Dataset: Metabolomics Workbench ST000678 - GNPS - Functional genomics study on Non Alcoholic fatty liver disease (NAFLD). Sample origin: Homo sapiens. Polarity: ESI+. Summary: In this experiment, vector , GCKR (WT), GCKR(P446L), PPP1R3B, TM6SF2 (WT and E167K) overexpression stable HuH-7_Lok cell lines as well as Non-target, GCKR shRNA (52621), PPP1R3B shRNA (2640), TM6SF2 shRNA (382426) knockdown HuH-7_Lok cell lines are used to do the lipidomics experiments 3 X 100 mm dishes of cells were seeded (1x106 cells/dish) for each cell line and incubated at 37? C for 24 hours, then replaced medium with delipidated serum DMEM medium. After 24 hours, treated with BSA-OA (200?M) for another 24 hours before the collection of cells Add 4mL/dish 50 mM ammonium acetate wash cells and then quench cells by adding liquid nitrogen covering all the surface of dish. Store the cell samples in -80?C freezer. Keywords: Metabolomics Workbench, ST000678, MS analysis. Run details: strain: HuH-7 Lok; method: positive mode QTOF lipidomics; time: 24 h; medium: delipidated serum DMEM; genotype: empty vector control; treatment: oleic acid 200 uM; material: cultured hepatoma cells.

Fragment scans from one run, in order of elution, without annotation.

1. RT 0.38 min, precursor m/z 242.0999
112.895 <52>
114.893 <54>
121.930 <4>
141.918 <10>
160.034 <100>
165.968 <49>
165.998 <7>
167.964 <28>
167.984 <10>
183.002 <36>
183.956 <4>
188.818 <13>
188.833 <4>
224.095 <16>
224.139 <5>

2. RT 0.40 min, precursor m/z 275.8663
111.911 <2>
112.896 <17>
114.893 <2>
135.974 <3>
176.008 <7>
178.021 <25>
191.986 <3>
193.035 <4>
193.989 <100>
194.038 <3>
201.934 <61>
214.947 <4>
275.867 <18>

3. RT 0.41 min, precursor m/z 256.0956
105.033 <1>
112.897 <2>
114.887 <2>
114.896 <2>
133.086 <2>
152.064 <2>
156.040 <1>
156.092 <1>
163.072 <8>
169.174 <1>
180.002 <7>
181.967 <3>
195.976 <3>
196.140 <2>
197.019 <28>
197.977 <1>
239.131 <16>
256.096 <100>

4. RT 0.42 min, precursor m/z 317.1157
136.940 <100>
218.944 <50>
234.918 <22>
317.115 <39>

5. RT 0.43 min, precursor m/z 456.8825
112.896 <100>
136.938 <28>
201.930 <19>
237.991 <30>
245.957 <26>
276.902 <47>
277.063 <41>
292.880 <95>
337.855 <21>
358.938 <48>
358.960 <20>
359.002 <53>
359.066 <45>
359.139 <42>
375.001 <24>
375.089 <30>
396.942 <30>
396.983 <23>

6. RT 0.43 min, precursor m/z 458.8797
112.897 <13>
114.892 <16>
136.941 <14>
136.973 <12>
166.949 <20>
195.973 <13>
262.922 <12>
278.952 <30>
279.035 <16>
279.110 <14>
294.871 <12>
294.929 <43>
296.069 <14>
316.960 <13>
360.916 <11>
360.955 <70>
360.993 <15>
376.933 <100>

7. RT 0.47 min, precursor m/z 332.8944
123.055 <10>
136.060 <9>
136.939 <100>
168.949 <2>
186.006 <3>
234.917 <87>
235.069 <2>
251.100 <3>
332.895 <40>

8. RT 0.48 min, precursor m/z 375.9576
88.112 <23>
195.977 <100>
209.122 <20>
229.982 <17>
256.964 <23>
277.979 <19>
278.085 <18>
293.102 <20>
293.127 <17>
294.118 <18>
315.990 <33>
316.085 <20>
317.115 <34>
341.160 <17>
341.192 <29>
341.220 <37>
359.210 <52>
375.955 <85>

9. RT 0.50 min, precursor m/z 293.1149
59.062 <44>
86.096 <42>
112.898 <100>
120.084 <68>
150.981 <28>
173.029 <30>
177.093 <30>
180.105 <46>
181.050 <46>
205.168 <41>
232.966 <100>
233.023 <35>
235.145 <70>
237.113 <66>
237.167 <35>
257.166 <55>
275.201 <28>
275.213 <28>

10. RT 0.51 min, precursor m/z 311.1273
123.082 <6>
127.088 <6>
153.053 <8>
153.061 <5>
181.050 <11>
181.124 <10>
191.105 <11>
194.158 <5>
209.117 <100>
237.113 <80>
250.940 <6>
253.167 <7>
255.118 <22>
275.194 <6>
293.175 <27>
293.208 <5>
294.185 <6>
294.204 <13>

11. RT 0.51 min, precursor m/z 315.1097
59.062 <100>
119.085 <6>
142.089 <10>
151.024 <8>
176.886 <18>
233.029 <7>
238.158 <5>
241.167 <5>
262.188 <11>
271.010 <7>
279.233 <11>
280.233 <17>
297.191 <19>
298.132 <6>
298.150 <6>
298.188 <6>
298.207 <8>
298.242 <17>

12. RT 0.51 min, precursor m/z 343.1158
59.063 <6>
130.092 <4>
176.094 <14>
180.050 <6>
201.154 <4>
204.100 <4>
221.123 <11>
246.120 <16>
255.097 <4>
261.111 <16>
263.143 <23>
269.091 <6>
280.126 <7>
301.146 <5>
302.141 <44>
308.193 <4>
326.188 <6>
343.118 <100>

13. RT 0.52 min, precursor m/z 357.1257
58.067 <47>
59.066 <39>
116.071 <25>
116.078 <30>
130.083 <100>
199.148 <59>
201.157 <40>
201.170 <33>
215.173 <41>
227.063 <28>
275.064 <35>
275.080 <31>
275.105 <62>
275.135 <23>
296.940 <32>
339.137 <26>
339.211 <34>
340.266 <26>

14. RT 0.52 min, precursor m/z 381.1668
88.114 <2>
102.129 <6>
103.133 <5>
112.894 <2>
223.017 <5>
251.050 <3>
251.120 <3>
283.148 <4>
291.093 <3>
299.144 <2>
321.035 <2>
321.078 <4>
321.106 <3>
336.935 <2>
340.108 <3>
363.198 <2>
364.179 <2>
381.171 <100>

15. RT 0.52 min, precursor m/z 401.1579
119.048 <10>
136.945 <8>
265.110 <6>
271.103 <6>
303.106 <3>
303.141 <5>
317.110 <3>
318.918 <10>
319.106 <17>
319.123 <15>
327.107 <4>
341.083 <7>
369.194 <3>
383.150 <7>
383.247 <4>
384.180 <7>
384.307 <3>
401.158 <100>

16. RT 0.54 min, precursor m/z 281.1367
107.084 <3>
119.047 <4>
119.087 <2>
121.027 <3>
122.033 <3>
123.035 <3>
135.082 <9>
137.088 <3>
149.023 <61>
150.026 <75>
151.028 <100>
205.086 <3>
206.095 <7>
207.089 <20>
221.040 <3>
240.021 <3>
263.167 <5>
263.195 <4>

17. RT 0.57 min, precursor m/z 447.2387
59.062 <11>
60.064 <1>
60.082 <1>
105.069 <1>
119.081 <1>
121.066 <1>
129.054 <1>
133.064 <10>
149.020 <1>
279.123 <3>
297.135 <3>
388.183 <2>
411.173 <1>
411.190 <1>
429.189 <12>
430.197 <2>
430.248 <1>
447.239 <100>

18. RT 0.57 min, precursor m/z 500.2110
59.051 <8>
117.091 <14>
175.131 <19>
233.172 <11>
238.090 <7>
263.123 <8>
267.120 <5>
291.206 <8>
309.229 <6>
349.252 <5>
349.267 <5>
366.139 <5>
387.176 <22>
412.216 <4>
440.106 <5>
483.296 <5>
483.351 <96>
500.212 <100>

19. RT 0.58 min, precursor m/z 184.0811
82.998 <100>
84.084 <3>
101.008 <39>
101.108 <2>
111.009 <4>
124.024 <58>
142.030 <2>
143.019 <8>
143.054 <37>
161.030 <3>
161.065 <2>
184.080 <20>

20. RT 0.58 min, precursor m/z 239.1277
59.051 <10>
77.040 <9>
84.082 <11>
91.050 <5>
105.032 <45>
119.083 <8>
123.077 <10>
127.048 <12>
147.115 <5>
154.087 <5>
155.040 <5>
163.075 <100>
170.080 <9>
193.119 <10>
197.094 <7>
221.119 <12>
221.149 <6>
221.194 <12>

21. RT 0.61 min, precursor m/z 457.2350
59.057 <1>
71.062 <30>
71.094 <2>
119.091 <3>
133.059 <1>
158.086 <1>
198.990 <3>
331.207 <2>
374.130 <4>
397.124 <2>
439.235 <2>
440.216 <2>
440.321 <2>
457.229 <100>

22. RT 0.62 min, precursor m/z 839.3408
425.136 <28>
453.167 <100>
839.340 <17>

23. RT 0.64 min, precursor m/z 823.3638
409.161 <16>
437.193 <100>
453.165 <11>
823.366 <37>

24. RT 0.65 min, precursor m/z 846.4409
119.085 <11>
135.080 <4>
281.139 <8>
295.117 <2>
397.200 <3>
415.211 <100>
432.238 <52>
846.443 <23>

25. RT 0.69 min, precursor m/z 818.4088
119.086 <9>
281.136 <5>
387.184 <19>
404.206 <10>
404.227 <4>
415.212 <100>
432.236 <64>
437.200 <2>
453.162 <5>
454.173 <3>
633.580 <3>
818.412 <47>

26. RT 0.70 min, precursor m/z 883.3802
437.195 <6>
453.166 <100>
468.193 <3>
469.163 <21>
469.229 <3>
823.361 <3>

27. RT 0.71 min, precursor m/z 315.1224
83.089 <3>
105.034 <20>
131.092 <2>
149.059 <100>
151.027 <3>
172.103 <3>
187.114 <18>
194.971 <7>
211.955 <2>
227.044 <3>
227.138 <4>
253.176 <3>
269.187 <3>
279.241 <3>
280.233 <6>
298.230 <4>
298.245 <3>
315.125 <9>

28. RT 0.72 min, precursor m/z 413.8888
69.036 <19>
88.111 <81>
102.129 <29>
119.087 <100>
121.065 <42>
133.064 <26>
134.069 <27>
211.042 <33>
219.173 <8>
279.124 <29>
280.111 <29>
323.179 <41>
336.202 <42>
353.998 <43>
397.307 <34>

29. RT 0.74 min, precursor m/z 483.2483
69.046 <22>
97.076 <3>
119.084 <12>
135.080 <2>
281.147 <1>
415.210 <27>
422.948 <1>
423.064 <2>
423.186 <1>
423.215 <2>
423.241 <1>
425.135 <1>
448.333 <1>
466.172 <3>
466.282 <1>
466.331 <2>
481.703 <1>
483.248 <100>

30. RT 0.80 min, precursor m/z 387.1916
83.051 <3>
175.015 <30>
227.047 <4>
231.079 <5>
258.066 <2>
275.067 <8>
313.119 <10>
314.124 <26>
327.081 <3>
331.130 <80>
370.185 <49>
387.194 <100>

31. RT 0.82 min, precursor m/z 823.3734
409.170 <28>
437.192 <100>
453.166 <9>
454.163 <4>
454.181 <2>
455.168 <15>
823.381 <62>

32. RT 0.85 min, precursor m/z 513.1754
99.092 <2>
110.974 <1>
119.085 <1>
136.990 <1>
185.011 <2>
215.039 <2>
217.053 <2>
233.045 <3>
245.044 <4>
275.055 <1>
283.184 <1>
289.073 <2>
319.085 <5>
379.107 <7>
415.214 <3>
452.977 <1>
453.158 <46>
513.180 <100>

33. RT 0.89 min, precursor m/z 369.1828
55.057 <2>
83.051 <8>
147.118 <2>
175.015 <5>
227.048 <3>
257.058 <12>
268.138 <2>
301.145 <2>
313.120 <100>
331.331 <2>
351.315 <2>
369.184 <91>

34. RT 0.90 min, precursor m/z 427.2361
59.062 <24>
133.089 <1>
239.152 <1>
283.170 <1>
284.181 <1>
298.056 <1>
323.010 <1>
323.025 <1>
344.994 <1>
367.053 <1>
367.171 <1>
410.155 <1>
410.323 <6>
427.234 <100>

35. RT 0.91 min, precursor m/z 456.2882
59.063 <73>
60.065 <10>
88.113 <100>
119.087 <9>
295.192 <4>
319.092 <8>
336.155 <5>
336.196 <4>
344.934 <9>
397.218 <9>
403.332 <7>
421.275 <4>
439.305 <5>
439.332 <7>

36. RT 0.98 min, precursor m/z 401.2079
59.063 <65>
88.113 <4>
133.063 <2>
239.126 <3>
240.148 <1>
250.088 <2>
250.107 <2>
289.074 <2>
296.948 <2>
299.151 <2>
319.108 <3>
340.963 <4>
341.089 <8>
344.136 <4>
345.134 <3>
365.291 <2>
383.327 <6>
401.208 <100>

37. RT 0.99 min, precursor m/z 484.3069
57.071 <2>
71.088 <6>
88.113 <29>
89.061 <4>
117.089 <3>
133.088 <2>
157.156 <9>
177.111 <3>
201.183 <6>
221.136 <3>
245.209 <19>
391.304 <11>
423.973 <3>
424.134 <3>
424.989 <3>
449.308 <4>
467.357 <66>
484.301 <100>

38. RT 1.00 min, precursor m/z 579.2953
301.139 <100>
414.989 <2>
519.168 <2>

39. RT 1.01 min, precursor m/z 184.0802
82.998 <100>
83.995 <2>
84.080 <3>
86.095 <5>
98.987 <8>
101.007 <46>
111.005 <3>
119.016 <2>
124.024 <59>
124.999 <14>
125.111 <7>
142.034 <5>
142.054 <3>
143.017 <10>
143.055 <45>
184.077 <54>

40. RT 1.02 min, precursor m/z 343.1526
105.035 <19>
163.075 <100>
176.090 <2>
223.165 <2>
225.014 <3>
227.041 <2>
240.984 <4>
241.990 <10>
242.024 <2>
263.144 <10>
282.979 <16>
287.070 <6>
301.141 <8>
301.162 <3>
302.143 <49>
308.278 <2>
343.157 <9>

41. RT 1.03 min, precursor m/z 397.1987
88.114 <6>
91.053 <10>
95.048 <6>
95.089 <10>
113.063 <6>
119.086 <100>
133.066 <8>
133.085 <2>
135.080 <16>
156.097 <5>
263.121 <37>
263.133 <61>
274.275 <74>
337.012 <11>
337.214 <37>
355.215 <11>
362.269 <19>

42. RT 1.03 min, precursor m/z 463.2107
59.062 <18>
59.070 <3>
301.140 <14>
301.150 <7>
335.100 <8>
340.941 <8>
341.027 <15>
342.016 <3>
358.983 <30>
365.134 <8>
381.107 <11>
402.931 <11>
422.144 <9>
422.187 <11>
430.097 <26>
446.219 <31>
446.240 <38>
463.204 <100>

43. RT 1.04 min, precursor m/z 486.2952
59.064 <4>
71.060 <3>
88.113 <24>
89.120 <2>
118.125 <6>
173.122 <2>
215.132 <2>
220.971 <2>
283.166 <2>
301.133 <3>
383.115 <4>
445.202 <2>
445.220 <7>
445.237 <8>
469.171 <3>
469.244 <20>
469.350 <20>
486.295 <100>

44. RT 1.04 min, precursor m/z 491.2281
59.063 <89>
81.067 <14>
119.087 <17>
136.079 <12>
349.183 <48>
430.960 <53>
456.251 <11>
456.328 <44>
474.318 <100>

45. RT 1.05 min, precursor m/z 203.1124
82.998 <100>
83.999 <4>
88.114 <4>
101.008 <76>
102.088 <9>
119.021 <5>
125.037 <9>
143.024 <45>
143.055 <83>
143.122 <5>
144.034 <7>
161.069 <6>
161.093 <14>
161.966 <11>
185.078 <7>
186.080 <10>
186.120 <12>
203.114 <38>

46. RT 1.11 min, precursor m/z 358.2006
59.063 <3>
88.112 <3>
98.976 <3>
165.068 <4>
167.084 <3>
173.127 <4>
205.090 <5>
214.953 <3>
228.098 <4>
229.041 <8>
256.964 <57>
297.985 <6>
298.161 <5>
313.135 <4>
323.264 <6>
341.094 <100>
341.145 <4>
341.234 <5>

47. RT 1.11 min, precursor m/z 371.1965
59.063 <93>
88.119 <3>
101.063 <3>
129.052 <6>
157.096 <2>
159.115 <4>
185.132 <7>
241.183 <3>
266.964 <3>
268.263 <28>
275.276 <8>
312.998 <4>
313.310 <12>
315.137 <4>
354.195 <6>
371.192 <100>

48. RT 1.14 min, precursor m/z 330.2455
91.054 <67>
121.028 <3>
149.023 <100>
205.087 <35>
238.252 <2>
239.067 <6>
241.201 <3>
268.261 <3>
269.262 <13>
281.264 <3>
289.150 <16>
295.220 <6>
295.261 <6>
313.143 <94>
313.286 <5>
330.247 <42>

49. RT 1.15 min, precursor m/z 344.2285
88.112 <2>
98.985 <10>
174.992 <9>
215.026 <7>
233.039 <3>
242.946 <3>
242.987 <5>
250.997 <6>
251.048 <5>
255.233 <26>
277.219 <4>
283.984 <3>
295.229 <10>
303.149 <8>
327.007 <20>
327.077 <100>
327.199 <8>
344.227 <26>

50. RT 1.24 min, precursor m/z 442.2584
59.062 <7>
88.109 <2>
88.117 <3>
119.086 <9>
133.067 <3>
135.076 <4>
207.110 <2>
263.123 <16>
381.957 <5>
397.197 <100>
407.249 <3>
425.334 <13>
425.350 <3>
442.261 <43>

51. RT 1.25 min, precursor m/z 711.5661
142.164 <2>
184.069 <2>
275.049 <2>
313.236 <31>
313.321 <100>
421.234 <7>
614.472 <13>
614.506 <3>
694.443 <4>
711.562 <9>

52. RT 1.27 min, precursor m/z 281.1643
121.029 <2>
122.030 <4>
123.032 <2>
127.087 <2>
135.080 <2>
149.022 <53>
150.026 <75>
151.028 <100>
205.089 <4>
206.085 <8>
207.090 <21>
239.151 <2>
263.170 <2>
263.231 <2>
281.167 <35>

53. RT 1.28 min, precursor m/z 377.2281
59.062 <5>
86.101 <3>
99.092 <4>
184.069 <21>
184.093 <4>
214.964 <5>
217.054 <15>
251.125 <3>
256.963 <100>
256.989 <3>
257.933 <3>
258.105 <3>
261.040 <17>
295.189 <5>
316.942 <4>
316.977 <4>
317.016 <12>
377.223 <71>

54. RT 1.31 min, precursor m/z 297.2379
121.032 <4>
149.022 <100>
150.026 <89>
196.102 <3>
205.087 <16>
206.089 <30>
223.110 <2>
255.131 <4>
279.160 <3>
279.226 <3>
280.163 <57>

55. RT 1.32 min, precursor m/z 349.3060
59.064 <53>
71.065 <12>
137.062 <22>
149.020 <5>
201.960 <10>
227.047 <7>
242.969 <9>
248.139 <10>
289.147 <7>
303.167 <5>
307.180 <8>
313.325 <4>
314.930 <5>
331.256 <8>
331.990 <11>
332.226 <5>
332.239 <3>
349.306 <100>

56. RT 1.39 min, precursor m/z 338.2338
59.064 <100>
60.064 <17>
60.083 <12>
84.083 <3>
88.114 <4>
119.081 <3>
149.019 <4>
165.088 <3>
201.054 <4>
237.121 <5>
254.206 <5>
256.968 <2>
279.148 <4>
279.217 <3>
280.088 <12>
296.192 <9>
321.267 <13>

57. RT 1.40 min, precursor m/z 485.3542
59.063 <14>
71.066 <4>
89.058 <5>
133.085 <5>
177.124 <3>
265.169 <2>
362.936 <3>
365.033 <6>
365.128 <6>
383.149 <4>
384.227 <15>
392.749 <16>
425.001 <4>
450.353 <10>
467.368 <4>
467.394 <4>
476.846 <22>
485.351 <100>

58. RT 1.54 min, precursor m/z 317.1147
59.063 <2>
91.050 <1>
92.059 <1>
98.980 <1>
109.100 <1>
115.053 <1>
116.060 <1>
117.069 <6>
118.075 <5>
119.076 <2>
247.085 <1>
256.964 <14>
257.000 <1>
257.120 <3>
257.960 <1>
300.225 <1>
300.259 <2>
317.115 <100>

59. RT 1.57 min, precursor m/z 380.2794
60.083 <5>
100.109 <2>
102.089 <2>
102.127 <100>
195.121 <6>
250.090 <3>
251.044 <13>
256.972 <2>
279.097 <2>
279.156 <6>
297.147 <3>
321.106 <3>
338.962 <9>
338.985 <3>
363.299 <6>
363.314 <5>

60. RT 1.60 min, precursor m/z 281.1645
121.029 <6>
122.032 <3>
127.088 <3>
149.023 <57>
150.026 <73>
151.028 <100>
205.084 <3>
206.087 <4>
207.092 <16>
239.162 <3>
281.165 <25>
